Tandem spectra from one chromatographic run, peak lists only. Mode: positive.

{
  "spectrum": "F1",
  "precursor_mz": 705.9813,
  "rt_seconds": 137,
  "mzs": [602.026,622.049,644.011,645.019,685.989,705.979],
  "intensities": [12,6,100,12,5,34]
}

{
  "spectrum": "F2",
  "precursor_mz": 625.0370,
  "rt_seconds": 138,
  "mzs": [393.972,475.995,477.989,540.006,558.016,622.028,623.032],
  "intensities": [2,2,4,11,4,100,17]
}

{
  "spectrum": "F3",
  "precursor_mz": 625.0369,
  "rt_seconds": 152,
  "mzs": [393.971,475.993,477.990,540.006,558.018,622.028,623.031],
  "intensities": [2,2,4,11,3,100,18]
}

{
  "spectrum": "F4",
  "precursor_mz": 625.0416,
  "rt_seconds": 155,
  "mzs": [393.971,455.989,475.996,477.989,540.007,558.017,622.029,623.032],
  "intensities": [2,2,2,5,11,4,100,18]
}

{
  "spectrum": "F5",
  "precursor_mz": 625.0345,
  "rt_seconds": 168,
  "mzs": [393.971,455.988,475.995,477.990,540.006,558.016,622.029,623.032],
  "intensities": [2,2,2,4,11,4,100,17]
}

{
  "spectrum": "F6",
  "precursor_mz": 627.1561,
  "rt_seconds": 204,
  "mzs": [303.051,304.053,415.969,465.103,478.984,479.993,541.010,542.009,543.013,559.017,560.024,623.036,624.033,625.043],
  "intensities": [95,19,6,4,5,5,4,11,4,3,3,9,100,16]
}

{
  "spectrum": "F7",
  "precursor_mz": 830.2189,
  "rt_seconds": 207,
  "mzs": [209.084,209.115,210.118,329.068,330.071,491.121,492.125,493.123,644.019,653.171],
  "intensities": [6,9,6,96,23,100,28,8,5,8]
}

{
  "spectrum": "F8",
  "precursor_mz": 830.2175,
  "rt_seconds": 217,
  "mzs": [329.067,330.069,331.073,491.118,492.122,493.127,644.018,653.173,654.173],
  "intensities": [100,16,3,90,22,4,2,5,3]
}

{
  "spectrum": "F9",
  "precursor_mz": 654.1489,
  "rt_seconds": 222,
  "mzs": [315.051,316.054,406.977,477.105,478.105,622.029,651.151],
  "intensities": [100,16,5,25,13,6,9]
}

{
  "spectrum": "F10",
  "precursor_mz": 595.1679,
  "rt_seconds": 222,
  "mzs": [271.057,315.048,329.065,330.069,375.016,477.105,491.120,492.123],
  "intensities": [11,25,100,21,4,4,18,4]
}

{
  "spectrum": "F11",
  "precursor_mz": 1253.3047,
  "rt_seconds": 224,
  "mzs": [303.050,304.053,465.103,466.107,467.110,627.156],
  "intensities": [60,9,100,23,4,3]
}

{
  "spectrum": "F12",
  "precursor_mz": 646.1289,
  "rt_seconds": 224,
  "mzs": [185.042,303.050,324.024,325.033,340.999,359.007,377.019,395.029,465.104,487.085,488.089,503.050,504.054,521.059],
  "intensities": [8,26,7,13,7,5,11,8,5,100,16,17,5,13]
}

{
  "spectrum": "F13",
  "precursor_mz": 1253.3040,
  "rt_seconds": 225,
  "mzs": [145.050,303.050,304.054,465.103,466.106,467.109,491.117,627.157,633.147,649.138],
  "intensities": [2,62,8,100,22,5,3,3,2,5]
}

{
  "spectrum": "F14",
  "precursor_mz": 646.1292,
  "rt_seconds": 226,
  "mzs": [185.043,303.051,324.023,325.033,340.996,359.008,377.018,395.030,487.085,488.089,503.050,504.051,521.060,622.031],
  "intensities": [9,19,6,15,7,5,12,9,100,16,12,4,8,8]
}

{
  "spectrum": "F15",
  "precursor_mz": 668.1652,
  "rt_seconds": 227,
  "mzs": [315.048,329.066,330.070,331.068,383.057,387.027,491.119,492.125,549.082,575.095,622.028,623.036,633.097,651.114],
  "intensities": [4,100,13,3,3,3,24,5,3,4,90,11,3,4]
}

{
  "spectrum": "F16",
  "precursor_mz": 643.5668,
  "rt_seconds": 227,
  "mzs": [303.050,317.066,318.068,319.072,340.998,359.006,377.022,395.026,471.096,487.083,503.056,521.063,602.021,622.032],
  "intensities": [15,100,21,9,14,19,25,22,8,34,18,14,12,62]
}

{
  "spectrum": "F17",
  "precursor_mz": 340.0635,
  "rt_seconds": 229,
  "mzs": [85.031,98.977,110.976,128.984,170.995,188.004,201.007,219.019,237.030,257.046,287.057,302.042,317.065,318.069],
  "intensities": [5,9,11,7,6,8,14,13,10,6,4,25,100,16]
}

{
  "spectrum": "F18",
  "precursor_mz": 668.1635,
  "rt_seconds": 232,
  "mzs": [329.068,330.068,331.071,477.993,491.121,540.007,622.030,623.038,624.036],
  "intensities": [60,12,2,2,18,7,100,13,2]
}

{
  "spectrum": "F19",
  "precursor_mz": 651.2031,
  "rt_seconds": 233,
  "mzs": [147.073,185.044,303.050,304.055,343.082,344.083,465.104,487.088,488.091,505.136,622.038,649.138],
  "intensities": [3,3,29,3,100,21,3,20,6,15,4,26]
}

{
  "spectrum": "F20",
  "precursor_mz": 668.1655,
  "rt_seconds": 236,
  "mzs": [329.066,330.069,331.071,491.118,492.121,622.029],
  "intensities": [100,20,3,25,6,6]
}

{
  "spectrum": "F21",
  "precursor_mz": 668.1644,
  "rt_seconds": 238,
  "mzs": [317.061,329.065,330.071,331.077,491.117,492.128,540.008,622.028,623.033],
  "intensities": [2,88,10,2,17,6,3,100,18]
}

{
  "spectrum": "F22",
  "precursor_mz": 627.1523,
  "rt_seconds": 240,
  "mzs": [85.025,289.941,303.050,304.054,455.483,465.100,478.994,479.995,503.057,542.013,560.033,623.029,624.034,625.037],
  "intensities": [4,4,91,25,4,6,4,5,4,7,5,6,100,16]
}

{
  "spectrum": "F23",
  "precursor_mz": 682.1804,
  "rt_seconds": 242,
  "mzs": [343.081,344.087,345.089,505.134,506.137],
  "intensities": [100,15,4,11,4]
}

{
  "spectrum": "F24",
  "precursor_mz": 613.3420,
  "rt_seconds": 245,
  "mzs": [86.096,227.139,303.051,611.392,613.341],
  "intensities": [3,5,3,12,100]
}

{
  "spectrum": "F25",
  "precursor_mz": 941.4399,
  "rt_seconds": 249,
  "mzs": [174.059,187.108,226.120,303.101,340.162,357.178,388.191,412.219,413.223,416.186,530.229,684.304,738.315,755.335],
  "intensities": [17,44,14,41,18,19,12,100,17,58,46,20,13,29]
}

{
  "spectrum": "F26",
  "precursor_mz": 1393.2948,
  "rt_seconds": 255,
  "mzs": [303.050,304.054,465.103,466.107,467.108],
  "intensities": [42,6,100,23,5]
}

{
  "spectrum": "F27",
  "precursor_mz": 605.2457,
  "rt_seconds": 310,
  "mzs": [85.029,107.088,201.007,219.017,237.029,261.029,262.029,279.040,280.043,321.050,347.030,389.040,407.050,489.249],
  "intensities": [15,10,33,20,13,100,14,99,15,30,11,29,10,14]
}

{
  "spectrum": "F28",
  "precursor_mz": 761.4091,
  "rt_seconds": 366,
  "mzs": [349.105,761.409],
  "intensities": [5,100]
}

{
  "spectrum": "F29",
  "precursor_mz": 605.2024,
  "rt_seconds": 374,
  "mzs": [131.050,173.097,271.060,272.063,273.067],
  "intensities": [6,12,100,19,2]
}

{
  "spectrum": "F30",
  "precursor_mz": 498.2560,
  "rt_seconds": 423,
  "mzs": [86.097,104.108,125.000,184.073,185.077,258.109,313.275,478.328,496.340],
  "intensities": [4,20,5,100,6,3,5,6,19]
}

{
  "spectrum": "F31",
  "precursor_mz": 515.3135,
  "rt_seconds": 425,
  "mzs": [86.097,104.107,146.982,184.072,313.274,314.278,415.226,459.249,460.251,478.328,515.315],
  "intensities": [5,36,22,3,25,5,3,100,15,5,2]
}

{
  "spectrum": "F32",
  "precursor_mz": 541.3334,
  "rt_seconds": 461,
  "mzs": [104.106,283.265,311.299,341.212,341.304,487.282,541.334],
  "intensities": [6,5,6,5,5,21,100]
}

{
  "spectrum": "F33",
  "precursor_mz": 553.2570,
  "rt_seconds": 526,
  "mzs": [298.354,419.192,550.628,551.518,551.630,553.256],
  "intensities": [7,5,81,6,34,100]
}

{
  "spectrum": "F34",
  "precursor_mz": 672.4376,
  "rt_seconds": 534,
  "mzs": [200.954,393.111,672.431],
  "intensities": [5,6,100]
}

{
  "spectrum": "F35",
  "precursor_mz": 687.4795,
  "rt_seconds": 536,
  "mzs": [319.226,335.219,336.226,375.253,391.245,392.247,549.483,650.421,684.460,685.457,687.479],
  "intensities": [4,24,3,5,13,2,3,3,5,7,100]
}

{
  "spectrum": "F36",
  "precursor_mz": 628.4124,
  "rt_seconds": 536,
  "mzs": [93.071,149.134,195.140,263.236,295.152,339.225,529.388,531.403,532.411,611.470,628.409],
  "intensities": [8,5,5,6,5,5,7,18,11,10,100]
}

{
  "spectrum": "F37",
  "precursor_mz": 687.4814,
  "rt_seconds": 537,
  "mzs": [123.118,153.051,319.226,320.229,335.221,336.221,375.250,391.246,392.253,549.484,669.467,684.446,685.463,687.482],
  "intensities": [1,1,2,1,18,4,3,14,2,1,1,2,5,100]
}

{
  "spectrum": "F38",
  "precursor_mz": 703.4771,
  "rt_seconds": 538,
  "mzs": [184.074,301.296,335.219,391.248,573.373,615.388,616.394,683.456,684.449,685.460,686.475,700.448,701.458,703.474],
  "intensities": [19,9,17,12,15,78,32,17,9,10,13,12,100,49]
}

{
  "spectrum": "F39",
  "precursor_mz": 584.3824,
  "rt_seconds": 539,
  "mzs": [489.360,558.021,584.383],
  "intensities": [7,8,100]
}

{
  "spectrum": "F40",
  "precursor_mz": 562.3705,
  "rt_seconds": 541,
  "mzs": [282.281,309.322,310.317,559.132,559.418,560.131,560.388,560.422,562.367],
  "intensities": [4,4,5,28,14,35,4,5,100]
}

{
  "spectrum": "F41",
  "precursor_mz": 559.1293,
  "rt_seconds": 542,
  "mzs": [225.064,227.043,299.077,301.063,355.074,356.069,357.068,372.101,373.098,559.131],
  "intensities": [2,3,2,3,2,4,7,2,2,100]
}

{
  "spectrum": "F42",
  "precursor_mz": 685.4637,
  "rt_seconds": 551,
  "mzs": [216.923,333.206,375.249,389.231,391.235,685.463],
  "intensities": [5,11,7,11,4,100]
}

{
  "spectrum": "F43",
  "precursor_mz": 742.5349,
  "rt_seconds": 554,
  "mzs": [95.087,123.118,164.007,184.076,263.232,265.253,308.307,576.513,598.484,599.497,601.522,602.525,603.531,605.554],
  "intensities": [7,6,8,10,6,11,7,11,8,6,100,50,13,7]
}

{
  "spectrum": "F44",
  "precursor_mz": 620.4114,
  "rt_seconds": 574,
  "mzs": [289.942,331.954,351.960,393.971,413.977,415.974,455.986,457.989,475.993,477.989,540.006,541.009,558.016,620.411],
  "intensities": [8,9,7,21,11,11,17,5,21,31,100,12,35,27]
}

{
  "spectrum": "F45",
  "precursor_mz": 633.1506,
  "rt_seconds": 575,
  "mzs": [223.069,225.058,227.039,267.005,283.046,285.012,287.012,299.063,300.064,355.072,356.069,357.070,358.071,633.150],
  "intensities": [4,2,2,2,2,3,2,2,2,4,3,6,3,100]
}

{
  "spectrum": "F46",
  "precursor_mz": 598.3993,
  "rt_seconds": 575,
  "mzs": [166.090,184.890,311.291,596.602,598.398],
  "intensities": [2,3,2,2,100]
}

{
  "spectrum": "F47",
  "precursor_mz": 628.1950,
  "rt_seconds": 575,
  "mzs": [223.063,225.046,267.000,281.052,285.009,299.063,341.019,355.071,356.073,357.069,359.029,360.032,371.100,625.038],
  "intensities": [45,17,14,15,34,42,9,100,28,19,20,9,18,9]
}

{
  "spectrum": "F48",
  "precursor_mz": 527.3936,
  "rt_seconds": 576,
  "mzs": [184.888,295.151,524.612,527.391],
  "intensities": [19,5,5,100]
}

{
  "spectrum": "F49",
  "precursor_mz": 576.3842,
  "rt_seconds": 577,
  "mzs": [575.404,576.298,576.385,576.518],
  "intensities": [3,2,100,2]
}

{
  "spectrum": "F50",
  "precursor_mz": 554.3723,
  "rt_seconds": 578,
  "mzs": [299.355,353.144,551.631,552.291,552.339,552.633,554.372],
  "intensities": [2,2,38,2,2,13,100]
}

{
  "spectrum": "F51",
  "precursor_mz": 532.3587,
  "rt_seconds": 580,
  "mzs": [109.100,155.106,195.100,251.125,339.289,340.294,532.357],
  "intensities": [3,3,13,4,7,3,100]
}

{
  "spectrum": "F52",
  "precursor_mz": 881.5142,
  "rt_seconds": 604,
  "mzs": [283.018,284.024,286.989,305.981,597.511,599.504,600.518,601.514,605.540,621.482,877.699,878.727,879.722,881.510],
  "intensities": [100,11,4,10,6,20,8,5,5,12,7,5,6,31]
}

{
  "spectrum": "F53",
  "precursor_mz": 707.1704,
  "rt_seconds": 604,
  "mzs": [149.045,223.064,224.064,299.064,301.058,343.018,355.072,356.073,357.067,359.027,361.026,373.100,507.402,707.169],
  "intensities": [1,3,2,1,1,1,4,3,5,1,1,1,1,100]
}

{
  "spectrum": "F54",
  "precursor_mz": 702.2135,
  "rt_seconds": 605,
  "mzs": [223.064,225.042,266.999,281.052,285.010,299.062,337.272,341.019,355.071,356.071,357.068,359.029,371.102,429.091],
  "intensities": [44,15,15,31,24,39,19,20,100,29,22,22,23,21]
}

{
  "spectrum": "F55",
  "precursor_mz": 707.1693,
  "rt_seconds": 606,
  "mzs": [184.074,223.064,284.817,285.007,355.076,356.069,357.069,359.029,431.086,507.407,508.408,563.503,705.540,707.169],
  "intensities": [6,3,3,2,2,8,9,2,2,5,2,3,3,100]
}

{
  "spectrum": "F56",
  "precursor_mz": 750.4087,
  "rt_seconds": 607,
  "mzs": [184.075,184.895,284.820,295.154,359.261,441.292,575.504,577.522,606.548,709.383,710.383,711.378,712.385,713.377],
  "intensities": [5,3,2,2,2,2,3,6,4,100,39,55,15,3]
}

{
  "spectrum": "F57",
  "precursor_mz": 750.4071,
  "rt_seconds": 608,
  "mzs": [184.075,313.276,361.278,577.517,605.554,694.352,709.377,710.384,711.376,712.381,713.391],
  "intensities": [3,3,3,7,2,2,100,46,47,19,3]
}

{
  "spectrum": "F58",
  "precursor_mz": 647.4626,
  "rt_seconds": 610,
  "mzs": [133.100,148.118,184.889,264.269,284.812,291.114,347.180,441.292,442.293,591.400,645.514,647.458],
  "intensities": [3,3,4,6,3,11,10,17,6,5,3,100]
}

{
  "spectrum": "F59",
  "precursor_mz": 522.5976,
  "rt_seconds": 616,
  "mzs": [85.100,184.076,190.901,298.351,522.598],
  "intensities": [5,11,12,8,100]
}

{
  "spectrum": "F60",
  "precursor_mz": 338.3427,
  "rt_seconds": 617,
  "mzs": [69.070,81.071,83.085,95.083,97.101,100.078,107.086,109.102,111.117,121.101,123.119,135.116,149.133,303.306],
  "intensities": [92,70,88,88,59,100,76,62,60,60,60,73,96,63]
}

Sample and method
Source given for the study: food metagenome
Acquired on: maXis
Preparation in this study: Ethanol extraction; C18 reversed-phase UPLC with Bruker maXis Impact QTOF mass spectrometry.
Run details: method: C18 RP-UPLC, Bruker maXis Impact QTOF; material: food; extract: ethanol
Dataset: ONR - Human Diet - QTOF
